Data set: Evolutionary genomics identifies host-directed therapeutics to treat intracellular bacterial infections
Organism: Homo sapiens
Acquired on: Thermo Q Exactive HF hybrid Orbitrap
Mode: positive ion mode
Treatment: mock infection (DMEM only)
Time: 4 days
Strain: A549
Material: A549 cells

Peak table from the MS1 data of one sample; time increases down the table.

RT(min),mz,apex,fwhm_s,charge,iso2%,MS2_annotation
10.13,904.832,3.8e7,10,1,22,
10.13,825.694,1.3e7,9,1,18,
10.13,820.739,5.0e8,9,1,18,TG 48:2; C51H94O6 [M+NH4]+
10.13,972.801,1.1e7,13,1,-,TG 60:10; C63H102O6 [M+NH4]+
10.17,846.755,5.6e8,11,1,19,TG 50:3; C53H96O6 [M+NH4]+
10.17,1461.053,1.3e7,7,1,40,
10.18,916.833,4.3e7,11,1,-,
10.18,931.852,2.4e7,12,-,-,
10.20,954.792,1.2e7,5,1,26,
10.22,930.848,3.8e7,11,-,-,
10.23,851.710,1.5e7,11,1,-,C53H96O6 [M+Na]+
10.26,956.863,1.8e7,16,1,-,
10.28,872.770,2.6e8,16,1,-,
10.28,1423.037,1.6e7,6,1,44,
10.29,942.849,2.0e7,16,1,-,
10.29,1449.052,1.9e7,8,-,-,
10.31,922.786,1.9e8,6,1,-,
10.32,1450.056,1.6e7,8,1,18,
10.32,808.739,1.5e7,8,1,18,
10.33,948.801,1.4e8,7,1,-,
10.35,1475.069,4.7e7,8,1,44,
10.37,834.755,4.8e7,9,1,-,TG 49:2; C52H96O6 [M+NH4]+
10.37,974.817,1.9e7,11,1,-,TG 60:9; C63H104O6 [M+NH4]+
10.41,860.771,5.3e7,10,1,-,TG 51:3; C54H98O6 [M+NH4]+
10.42,898.786,1.9e8,11,1,-,TG 54:5; C57H100O6 [M+NH4]+
10.44,982.879,1.3e7,10,1,23,C63H116NO6+
10.44,968.864,1.1e7,12,1,-,
10.45,886.786,2.8e7,13,-,-,TG 53:4; C56H100O6 [M+NH4]+
10.45,854.761,2.1e7,6,1,21,
10.47,924.801,1.1e8,9,1,-,TG 56:6; C59H102O6 [M+NH4]+
10.47,880.776,6.3e7,7,1,-,
10.47,887.789,1.7e7,12,-,-,
10.48,907.794,1.5e7,8,-,-,
10.51,829.798,6.2e7,5,1,17,
10.51,906.791,2.1e7,9,-,-,
10.52,796.739,3.6e7,6,1,17,TG 46:0; C49H94O6 [M+NH4]+
10.52,892.833,4.3e7,7,1,21,
10.52,853.726,1.8e7,9,-,-,
10.53,822.755,4.2e8,6,1,18,TG 48:1; C51H96O6 [M+NH4]+
10.53,906.848,3.0e7,7,1,20,
10.54,549.488,1.8e7,7,1,-,C35H66O5 [M+H-H2O]+
10.55,848.770,1.1e9,9,1,19,TG 50:2; C53H98O6 [M+NH4]+
10.55,904.832,1.6e7,9,-,-,
10.57,932.863,5.7e7,9,1,26,
10.58,918.848,8.1e7,9,1,23,
10.58,889.798,2.0e7,8,1,-,
10.58,575.503,1.4e7,9,1,-,
10.61,976.832,2.9e7,17,-,-,TG 60:8; C63H106O6 [M+NH4]+
10.61,915.812,1.6e7,8,1,-,
10.61,930.848,1.3e7,10,1,-,C59H112NO6+
10.61,874.786,9.3e8,9,1,21,C55H104NO6+
10.61,879.741,1.7e7,14,-,-,
10.61,912.801,1.5e7,13,-,-,TG 55:5; C58H102O6 [M+NH4]+
10.62,944.864,7.4e7,10,1,24,
10.62,958.879,5.4e7,10,1,24,
10.64,971.883,1.7e7,13,-,-,
10.65,985.898,1.4e7,15,-,-,
10.66,900.801,3.5e8,14,1,-,
10.67,970.880,2.4e7,13,-,-,C62H116NO6+
10.68,984.894,2.0e7,14,-,-,
10.70,905.757,1.1e7,13,1,-,
10.71,780.744,1.1e7,7,1,17,C49H94O5 [M+NH4]+
10.73,950.817,5.5e7,20,1,-,TG 58:7; C61H104O6 [M+NH4]+
10.73,977.836,2.0e7,17,-,-,
10.74,836.770,3.3e7,7,1,18,TG 49:1; C52H98O6 [M+NH4]+
10.77,862.786,9.1e7,8,1,19,TG 51:2; C54H100O6 [M+NH4]+
10.77,806.760,2.8e7,9,1,21,
10.77,906.795,1.5e7,6,1,-,
10.79,926.817,2.1e8,11,1,-,TG 56:5; C59H104O6 [M+NH4]+
10.79,888.801,7.8e7,9,1,23,TG 53:3; C56H102O6 [M+NH4]+
10.79,832.775,2.9e7,9,1,18,
10.79,1010.910,1.3e7,11,1,25,
10.79,996.895,1.2e7,11,-,-,
10.82,952.832,9.1e7,9,1,27,TG 58:6; C61H106O6 [M+NH4]+
10.87,908.807,1.3e8,6,1,24,
10.87,882.792,9.0e7,6,1,-,C57H104NO5+
10.87,934.822,2.9e7,6,1,30,
10.88,858.791,1.1e7,20,-,-,C55H104NO5+
10.89,978.846,4.0e7,6,1,33,
10.89,914.816,3.2e7,9,1,-,TG 55:4; C58H104O6 [M+NH4]+
10.89,1004.863,1.5e7,9,1,-,C65H114NO6+
10.92,934.878,3.5e7,7,1,23,
10.94,850.786,5.0e8,6,1,19,
10.94,920.864,4.7e7,6,1,25,C58H114NO6+
10.94,824.770,2.6e7,6,1,17,
10.94,577.519,2.0e7,7,1,-,C37H69O4+
10.94,940.832,1.4e7,10,-,-,TG 57:5; C60H106O6 [M+NH4]+
10.94,879.811,5.0e7,8,-,-,
10.96,946.880,9.1e7,8,1,23,
10.96,960.894,6.2e7,9,1,26,
10.96,917.828,2.2e7,6,1,-,
10.96,932.863,1.6e7,8,-,-,C59H114NO6+
10.97,876.802,1.1e9,8,1,21,TG 52:2; C55H102O6 [M+NH4]+
10.99,902.817,8.0e8,9,1,23,TG 54:3; C57H104O6 [M+NH4]+
10.99,881.757,1.7e7,11,1,22,
10.99,907.773,1.7e7,9,-,-,
10.99,603.534,1.2e7,8,-,-,C39H72O5 [M+H-H2O]+
10.99,943.844,1.2e7,7,-,-,
10.99,933.868,1.1e7,8,-,-,
11.00,369.351,2.5e7,5,1,5,C27H45+
11.01,972.895,5.9e7,9,1,26,C62H118NO6+
11.01,986.911,4.0e7,10,1,25,
11.01,884.806,3.0e7,6,1,-,
11.05,998.911,1.5e7,10,1,-,
11.05,928.833,2.3e8,11,1,25,TG 56:4; C59H106O6 [M+NH4]+
11.05,1012.926,1.2e7,10,1,-,
11.12,808.775,6.2e7,8,1,19,C51H98O5 [M+NH4]+
11.13,864.801,2.6e7,10,1,20,TG 51:1; C54H102O6 [M+NH4]+
11.13,954.848,1.2e8,9,1,26,TG 58:5; C61H108O6 [M+NH4]+
11.13,834.791,1.1e8,8,1,20,C53H104NO5+
11.13,890.817,6.5e7,8,1,23,
11.13,918.886,1.1e7,8,1,28,
11.14,904.870,1.2e7,7,1,23,
11.15,563.540,1.2e7,8,1,10,
11.15,860.807,6.5e7,8,1,21,C55H102O5 [M+NH4]+
11.15,916.832,4.9e7,8,1,22,TG 55:3; C58H106O6 [M+NH4]+
11.19,980.863,5.6e7,8,1,28,C63H114NO6+
11.20,1006.878,2.1e7,11,1,-,C65H116NO6+
11.26,910.823,4.5e7,6,1,-,
11.26,936.839,4.0e7,6,1,-,
11.26,942.847,1.6e7,11,-,-,
11.27,886.822,2.9e7,10,1,-,
11.32,974.911,3.8e7,7,1,26,
11.32,962.910,2.4e7,7,1,26,
11.32,948.895,2.3e7,6,1,24,
11.33,904.833,5.3e8,7,1,22,TG 54:2; C57H106O6 [M+NH4]+
11.33,878.818,2.8e8,6,1,20,TG 52:1; C55H104O6 [M+NH4]+
11.33,988.926,3.8e7,7,1,24,
11.33,1014.942,1.9e7,9,-,-,C65H124NO6+
11.33,909.788,1.3e7,9,-,-,C57H106O6 [M+Na]+
11.34,930.848,3.3e8,8,1,24,
11.34,1000.927,2.1e7,8,1,29,
11.35,1015.945,1.4e7,8,1,-,
11.38,956.864,1.1e8,10,1,27,TG 58:4; C61H110O6 [M+NH4]+
11.40,938.853,1.6e7,11,1,-,
11.46,836.807,1.6e8,6,1,18,
11.46,982.879,5.4e7,10,1,28,TG 60:5; C63H112O6 [M+NH4]+
11.46,563.540,2.8e7,6,1,-,
11.46,906.885,1.5e7,6,1,24,
11.46,537.524,1.5e7,5,1,8,
11.46,946.917,1.3e7,9,1,-,
11.46,921.904,1.1e7,6,1,8,
11.48,810.791,3.4e7,5,1,17,
11.48,932.901,1.3e7,7,-,-,
11.49,862.822,1.5e8,7,1,22,
11.49,888.838,3.8e7,12,1,26,C57H106O5 [M+NH4]+
11.49,1008.895,3.3e7,7,1,28,TG 62:6; C65H114O6 [M+NH4]+
11.49,944.863,1.9e7,7,1,-,
11.49,920.901,1.5e7,7,-,-,
11.49,841.762,1.1e7,7,1,15,
11.50,918.847,2.0e7,7,1,20,
11.63,914.854,2.6e7,8,1,24,
11.64,940.869,1.1e7,11,1,-,
11.68,932.864,1.9e8,6,1,24,TG 56:2; C59H110O6 [M+NH4]+
11.68,1016.957,1.6e7,8,1,28,
11.68,1028.958,1.6e7,8,1,-,
11.68,1002.942,1.5e7,8,1,26,
11.69,958.880,2.2e8,7,1,25,TG 58:3; C61H112O6 [M+NH4]+
11.69,906.849,7.1e7,6,1,23,TG 54:1; C57H108O6 [M+NH4]+
11.69,1042.974,1.8e7,9,1,28,C67H128NO6+
11.70,984.895,9.7e7,7,1,27,TG 60:4; C63H114O6 [M+NH4]+
11.83,864.838,7.3e7,5,1,22,
11.83,890.854,5.1e7,5,1,23,
11.83,1010.911,2.6e7,12,1,-,TG 62:5; C65H116O6 [M+NH4]+
11.83,972.895,2.2e7,5,1,-,TG 59:3; C62H114O6 [M+NH4]+
11.83,946.879,1.7e7,6,1,20,C60H116NO6+
11.83,1036.926,1.6e7,8,1,-,C67H122NO6+
11.83,838.823,2.1e7,5,1,20,
11.83,948.932,1.1e7,5,1,25,
11.85,916.869,2.2e7,8,1,-,
11.92,942.885,1.2e7,6,1,-,C61H116NO5+
11.93,986.911,3.5e8,5,1,26,TG 60:3; C63H116O6 [M+NH4]+
11.93,960.896,2.7e8,5,1,24,TG 58:2; C61H114O6 [M+NH4]+
11.93,1012.927,1.1e8,5,1,30,TG 62:4; C65H118O6 [M+NH4]+
11.93,1071.005,2.7e7,5,1,29,
11.93,1044.989,2.6e7,5,1,25,
11.93,1056.990,2.5e7,5,1,-,
11.93,1030.974,2.3e7,5,1,26,
11.96,934.880,5.7e7,5,1,25,
12.00,1038.942,2.7e7,6,1,-,C67H120O6 [M+NH4]+
12.01,1064.956,1.5e7,5,1,-,
12.02,1000.926,3.2e7,4,1,-,TG 61:3; C64H118O6 [M+NH4]+
12.02,918.885,4.5e7,4,1,25,C59H112O5 [M+NH4]+
12.02,974.911,3.7e7,5,1,24,TG 59:2; C62H116O6 [M+NH4]+
12.02,892.869,3.5e7,4,1,21,C57H114NO5+
12.02,944.901,2.3e7,4,1,22,C61H118NO5+
12.03,948.894,1.3e7,4,1,23,
12.04,1020.933,3.2e7,3,1,-,
12.07,1014.942,3.1e8,3,1,27,TG 62:3; C65H120O6 [M+NH4]+
12.07,1059.005,2.9e7,4,1,26,
12.07,1073.020,2.9e7,4,1,28,
12.07,1099.036,2.4e7,4,1,34,
12.07,1085.020,2.3e7,4,1,-,
12.07,994.921,1.5e7,3,1,-,
12.07,988.927,3.2e8,4,1,26,TG 60:2; C63H118O6 [M+NH4]+
12.07,1040.957,4.8e7,4,1,-,
12.09,962.911,1.1e8,3,1,24,TG 58:1; C61H116O6 [M+NH4]+
12.09,1047.004,1.1e7,4,1,24,
12.09,1032.988,1.1e7,3,1,25,
12.10,1066.972,1.8e7,4,1,-,
